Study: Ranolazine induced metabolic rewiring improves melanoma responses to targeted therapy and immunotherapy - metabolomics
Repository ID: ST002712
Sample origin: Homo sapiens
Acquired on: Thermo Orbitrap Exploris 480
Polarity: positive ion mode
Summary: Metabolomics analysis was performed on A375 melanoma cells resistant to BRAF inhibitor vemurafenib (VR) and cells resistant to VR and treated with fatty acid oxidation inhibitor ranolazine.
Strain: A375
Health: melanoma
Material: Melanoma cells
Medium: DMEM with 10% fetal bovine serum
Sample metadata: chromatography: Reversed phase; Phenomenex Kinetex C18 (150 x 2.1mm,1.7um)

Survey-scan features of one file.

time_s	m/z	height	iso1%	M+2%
110	332.207	5.8e4	-	-
110	172.956	4.3e5	-	-
110	141.091	2.0e5	-	-
110	356.186	7.9e4	-	-
110	199.096	7.2e4	-	-
110	184.058	6.6e4	-	-
110	118.032	5.4e4	-	-
110	213.142	6.3e5	12	-
110	218.211	4.8e5	13	-
110	363.238	4.7e5	18	-
110	171.099	2.4e5	-	-
110	113.096	1.8e5	-	-
110	182.190	1.3e5	-	-
110	267.120	1.3e5	-	-
110	185.081	1.2e5	-	-
110	365.194	1.1e5	-	-
110	185.117	1.0e5	-	-
110	125.060	8.4e4	-	-
110	239.125	8.2e4	-	-
110	337.126	7.6e4	-	-
110	237.170	7.0e4	-	-
110	114.964	6.9e4	-	-
110	239.089	6.2e4	-	-
111	174.185	3.2e5	-	-
111	385.220	2.5e5	-	-
111	353.157	2.3e5	-	-
111	246.170	1.3e5	-	-
111	268.152	1.1e5	-	-
111	348.202	1.1e5	-	-
111	269.172	9.8e4	-	-
111	318.191	9.2e4	-	-
111	291.196	8.6e4	-	-
111	283.115	8.3e4	-	-
111	380.264	8.0e4	-	-
111	113.528	7.7e4	-	-
111	327.217	6.8e4	-	-
111	281.175	6.7e4	-	-
111	309.206	6.5e4	-	-
111	417.157	5.9e4	-	-
111	273.133	5.8e4	-	-
111	107.086	5.6e4	-	-
111	331.175	5.3e4	-	-
111	172.152	5.1e4	-	-
111	201.149	4.9e4	-	-
111	103.050	4.9e4	-	-
111	295.115	4.1e5	16	-
111	169.086	3.1e5	-	-
111	290.160	3.0e5	-	-
111	345.227	2.6e5	-	-
111	144.102	2.3e5	-	-
111	169.122	1.9e5	-	-
111	112.520	1.3e5	-	-
111	102.092	1.1e5	-	-
111	157.086	1.0e5	-	-
111	209.078	8.7e4	-	-
111	237.109	7.5e4	-	-
111	362.254	5.9e4	-	-
111	239.164	5.9e4	-	-
111	343.212	1.0e6	22	-
111	448.291	3.5e5	-	-
111	245.138	3.5e5	-	-
111	91.505	2.6e5	-	-
111	285.131	2.0e5	-	-
111	216.196	1.8e5	-	-
111	257.168	1.8e5	-	-
111	111.519	1.7e5	-	-
111	73.065	1.6e5	-	-
111	123.117	1.5e5	-	-
111	253.141	1.3e5	-	-
111	270.042	1.3e5	-	-
111	155.993	1.0e5	-	-
111	183.988	9.8e4	-	-
111	279.157	7.8e4	-	-
111	200.201	6.4e4	-	-
111	243.122	5.7e4	-	-
111	281.100	5.1e4	-	-
111	99.512	1.1e6	-	-
111	90.507	6.7e5	-	-
111	255.120	5.5e5	10	-
111	111.522	4.1e5	-	-
111	115.964	3.8e5	-	-
111	156.991	3.3e5	-	-
111	113.017	2.2e5	-	-
111	232.191	1.7e5	-	-
111	215.128	1.7e5	-	-
111	98.014	1.7e5	-	-
111	227.128	1.6e5	-	-
111	411.199	1.6e5	-	-
111	341.157	1.5e5	-	-
111	153.091	1.5e5	-	-
111	158.986	1.4e5	-	-
111	117.960	1.3e5	-	-
111	362.225	1.3e5	-	-
111	323.146	9.1e4	-	-
111	225.196	7.8e4	-	-
111	355.173	7.1e4	-	-
111	139.003	6.0e4	-	-
112	109.522	3.1e5	-	-
112	89.008	2.2e5	-	-
112	184.133	1.7e5	-	-
112	202.144	8.6e4	-	-
112	141.983	8.2e4	-	-
112	283.227	7.3e4	-	-
112	195.102	6.9e4	-	-
112	114.017	6.8e4	-	-
112	181.988	6.7e4	-	-
112	151.075	6.4e4	-	-
112	137.096	6.4e4	-	-
112	278.160	6.1e4	-	-
112	91.009	5.0e4	-	-
112	155.107	4.3e5	-	-
112	112.520	1.8e5	-	-
112	265.105	9.7e4	-	-
112	119.528	6.0e4	-	-
112	194.115	9.4e5	9	-
112	355.064	4.5e5	23	-
112	184.986	3.7e5	-	-
112	139.988	2.0e5	-	-
112	112.518	9.0e4	-	-
112	183.021	7.7e4	-	-
112	246.022	7.4e4	-	-
112	112.967	7.3e4	-	-
112	140.996	6.2e4	-	-
112	339.178	5.8e4	-	-
113	223.988	4.9e5	-	-
113	309.127	3.7e5	-	-
113	186.981	1.6e5	-	-
113	441.189	1.1e5	-	-
113	281.247	1.0e5	-	-
113	419.264	9.9e4	-	-
113	207.017	9.6e4	-	-
113	174.957	9.4e4	-	-
113	209.117	9.4e4	-	-
113	287.146	8.9e4	-	-
113	295.211	8.2e4	-	-
113	325.126	8.1e4	-	-
113	209.115	8.1e4	-	-
113	178.991	7.9e4	-	-
113	397.183	7.0e4	-	-
113	116.107	5.9e4	-	-
113	185.154	5.5e4	-	-
113	259.154	1.5e5	-	-
113	383.204	1.3e5	-	-
113	112.520	1.2e5	-	-
113	223.169	1.1e5	-	-
113	110.023	1.0e5	-	-
113	311.146	8.6e4	-	-
113	303.058	7.0e4	-	-
113	469.241	6.9e4	-	-
113	260.149	6.8e4	-	-
113	336.202	6.1e4	-	-
113	251.185	1.1e6	11	-
113	295.151	1.3e5	-	-
113	132.531	1.0e5	-	-
113	399.199	6.2e4	-	-
113	321.131	6.2e4	-	-
113	115.075	5.9e5	12	-
113	127.112	5.7e5	-	-
113	145.122	2.8e5	-	-
113	271.151	1.9e5	-	-
113	284.058	1.6e5	-	-
113	213.112	1.1e5	-	-
113	249.170	8.5e4	-	-
113	255.123	8.0e4	-	-
113	225.112	7.7e4	-	-
113	310.113	5.5e4	-	-
114	137.133	9.1e5	10	-
114	190.034	8.1e5	18	-
114	441.246	4.1e5	22	-
114	110.520	2.3e5	-	-
114	264.196	1.2e5	-	-
114	265.070	1.1e5	-	-
114	244.085	1.0e5	-	-
114	288.181	7.6e4	-	-
114	191.034	7.4e4	-	-
114	341.194	6.5e4	-	-
114	217.104	5.8e4	-	-
114	271.079	5.3e4	-	-
114	242.211	5.1e4	-	-
114	115.075	1.1e6	6	-
114	329.160	1.1e6	18	-
114	216.159	1.8e5	-	-
114	81.070	1.7e5	-	-
114	244.095	1.5e5	-	-
114	210.547	1.3e5	-	-
114	401.253	1.0e5	-	-
114	209.154	9.8e4	-	-
114	140.068	8.9e4	-	-
114	97.065	8.7e4	-	-
114	110.023	7.5e4	-	-
114	183.988	6.7e4	-	-
114	316.176	6.3e4	-	-
114	170.154	6.1e4	-	-
114	403.249	6.0e4	-	-
114	268.264	5.8e4	-	-
114	270.243	5.6e4	-	-
114	365.157	5.1e4	-	-
114	155.143	5.1e4	-	-
114	202.217	1.1e6	14	-
114	269.136	5.9e5	15	-
114	361.222	5.8e5	-	-
114	198.149	2.2e5	-	-
114	262.238	1.5e5	-	-
114	290.269	1.4e5	-	-
114	238.141	1.3e5	-	-
114	171.102	1.2e5	-	-
114	223.094	1.0e5	-	-
114	201.112	9.4e4	-	-
114	445.277	8.5e4	-	-
114	177.164	7.5e4	-	-
114	213.185	6.9e4	-	-
114	277.105	6.9e4	-	-
114	254.047	6.5e4	-	-
114	239.201	6.3e4	-	-
114	264.181	6.3e4	-	-
114	230.139	5.5e4	-	-
114	339.141	5.2e5	14	-
114	327.217	2.3e5	-	-
114	334.186	2.3e5	-	-
114	456.126	2.1e5	-	-
114	227.164	1.9e5	-	-
114	291.196	1.5e5	-	-
114	337.162	1.4e5	-	-
114	165.091	1.3e5	-	-
114	128.107	1.3e5	-	-
114	158.190	1.3e5	-	-
114	299.149	1.2e5	-	-
114	309.206	1.1e5	-	-
114	291.120	1.1e5	-	-
114	187.096	1.0e5	-	-
114	286.165	9.2e4	-	-
114	332.207	9.0e4	-	-
114	123.081	8.1e4	-	-
114	423.295	7.6e4	-	-
114	315.180	7.6e4	-	-
114	610.184	6.5e4	-	-
114	369.189	6.0e4	-	-
114	138.055	5.4e4	-	-
114	343.174	5.2e4	-	-
114	423.199	5.1e4	-	-
115	114.073	8.0e5	-	-
115	244.227	7.8e5	14	-
115	260.222	5.0e5	-	-
115	207.159	3.0e5	-	-
115	405.238	2.9e5	-	-
115	267.157	1.9e5	-	-
115	272.149	1.0e5	-	-
115	226.217	9.9e4	-	-
115	111.081	7.5e4	-	-
115	345.227	5.0e5	15	-
115	229.141	3.0e5	-	-
115	395.204	1.1e5	-	-
115	279.120	1.5e5	-	-
115	199.169	1.3e5	-	-
115	395.168	9.3e4	-	-
115	313.163	8.3e4	-	-
115	139.075	8.2e4	-	-
115	125.096	8.1e4	-	-
115	383.168	6.9e4	-	-
115	390.212	6.2e4	-	-
115	353.194	5.2e4	-	-
116	186.149	4.4e5	-	-
116	274.165	2.4e5	-	-
116	269.139	2.2e5	-	-
116	211.133	1.7e5	-	-
116	413.266	1.5e5	-	-
116	208.131	1.5e5	-	-
116	375.144	1.2e5	-	-
116	293.136	1.1e5	-	-
116	397.126	9.6e4	-	-
116	790.558	9.3e4	-	-
116	239.128	8.4e4	-	-
116	281.136	8.3e4	-	-
116	217.034	7.6e4	-	-
116	351.178	7.1e4	-	-
116	379.173	6.9e4	-	-
116	193.122	6.8e4	-	-
116	235.133	5.0e4	-	-
116	309.227	6.8e5	17	-
116	331.209	5.3e5	13	-
116	167.107	1.7e5	-	-
116	326.254	1.5e5	-	-
116	142.123	1.5e5	-	-
116	279.156	1.2e5	-	-
116	227.411	1.1e5	-	-
116	392.170	1.1e5	-	-
116	251.125	1.1e5	-	-
116	225.149	9.1e4	-	-
116	325.162	9.0e4	-	-
116	239.089	8.9e4	-	-
116	313.237	8.9e4	-	-
116	246.170	7.7e4	-	-
116	351.141	7.3e4	-	-
116	417.212	5.6e4	-	-
116	109.101	7.9e5	-	-
116	371.240	1.4e5	-	-
116	195.138	1.1e5	-	-
116	331.248	1.0e5	-	-
116	110.023	8.0e4	-	-
116	279.232	7.6e4	-	-
116	180.159	7.1e4	-	-
116	223.133	7.1e4	-	-
116	202.144	7.0e4	-	-
116	212.165	3.7e5	-	-
116	230.175	3.7e5	-	-
116	107.070	3.2e5	-	-
116	252.157	1.4e5	-	-
116	89.060	1.2e5	-	-
116	332.171	1.1e5	-	-
116	179.107	9.8e4	-	-
116	334.295	9.7e4	-	-
116	619.361	6.9e4	-	-
116	409.183	6.8e4	-	-
116	101.096	6.8e4	-	-
116	271.154	5.3e4	-	-
117	367.209	8.4e5	19	-
117	687.216	1.7e5	38	-
117	116.524	1.4e5	-	-
117	381.188	1.2e5	-	-
117	257.137	1.1e5	-	-
117	369.352	8.9e4	-	-
117	177.127	8.5e4	-	-
117	109.524	5.4e4	-	-
117	327.217	4.1e5	26	-
117	283.151	2.4e5	-	-
117	349.259	2.0e5	-	-
117	329.193	1.3e5	-	-
117	324.238	8.6e4	-	-
117	401.217	8.5e4	-	-
117	436.254	6.1e4	-	-
117	211.169	4.7e5	13	-
117	251.162	4.3e5	-	-
117	243.159	1.2e5	-	-
117	193.159	1.2e5	-	-
117	376.233	1.2e5	-	-
117	242.175	7.7e4	-	-
117	233.078	2.7e5	-	-
117	153.127	8.9e4	-	-
117	221.154	7.3e4	-	-
118	183.078	7.7e5	-	-
118	725.557	1.9e5	-	-
118	268.063	9.1e4	-	-
118	441.210	8.5e4	-	-
118	130.123	7.7e4	-	-
118	439.230	7.0e4	-	-
118	211.097	6.8e4	-	-
118	179.064	6.5e4	-	-
118	536.166	5.1e4	-	-
118	216.196	4.3e5	-	-
118	357.088	1.2e5	-	-
118	197.117	9.5e4	-	-
118	452.314	9.5e4	-	-
118	406.242	7.5e4	-	-
118	183.988	7.3e4	-	-
118	335.106	6.5e5	-	-
118	85.076	4.1e5	-	-
118	160.043	3.8e5	-	-
118	176.071	2.2e5	-	-
118	110.519	2.0e5	-	-
118	129.127	1.9e5	-	-
118	320.258	1.5e5	-	-
118	345.154	1.4e5	-	-
118	101.071	1.1e5	-	-
118	183.138	1.1e5	-	-
118	201.149	7.8e4	-	-
118	403.250	6.6e4	-	-
119	318.300	1.0e6	20	-
119	290.269	7.7e5	18	-
119	433.186	6.4e5	22	-
119	329.280	5.9e5	-	-
119	200.165	4.6e5	-	-
119	316.285	3.5e5	-	-
119	301.285	2.7e5	-	-
119	239.113	2.3e5	-	-
119	471.142	2.3e5	-	-
119	415.233	2.2e5	-	-
119	318.191	2.0e5	-	-
119	265.201	2.0e5	-	-
119	258.206	1.6e5	-	-
119	239.128	1.4e5	-	-
119	222.146	1.3e5	-	-
119	327.144	1.1e5	-	-
119	241.144	9.5e4	-	-
119	287.184	9.5e4	-	-
119	280.188	6.5e4	-	-
119	224.989	5.2e4	-	-
119	266.173	4.6e5	-	-
119	399.764	3.8e5	-	-
119	384.296	3.0e5	-	-
119	389.251	1.9e5	-	-
119	367.269	1.8e5	-	-
119	270.106	1.0e5	-	-
119	371.316	8.0e4	-	-
119	184.073	6.4e4	-	-
119	288.253	1.2e6	16	-
119	406.748	3.5e5	-	-
119	414.333	3.5e5	-	-
119	195.993	2.2e5	-	-
119	269.211	1.7e5	-	-
119	497.343	1.4e5	-	-
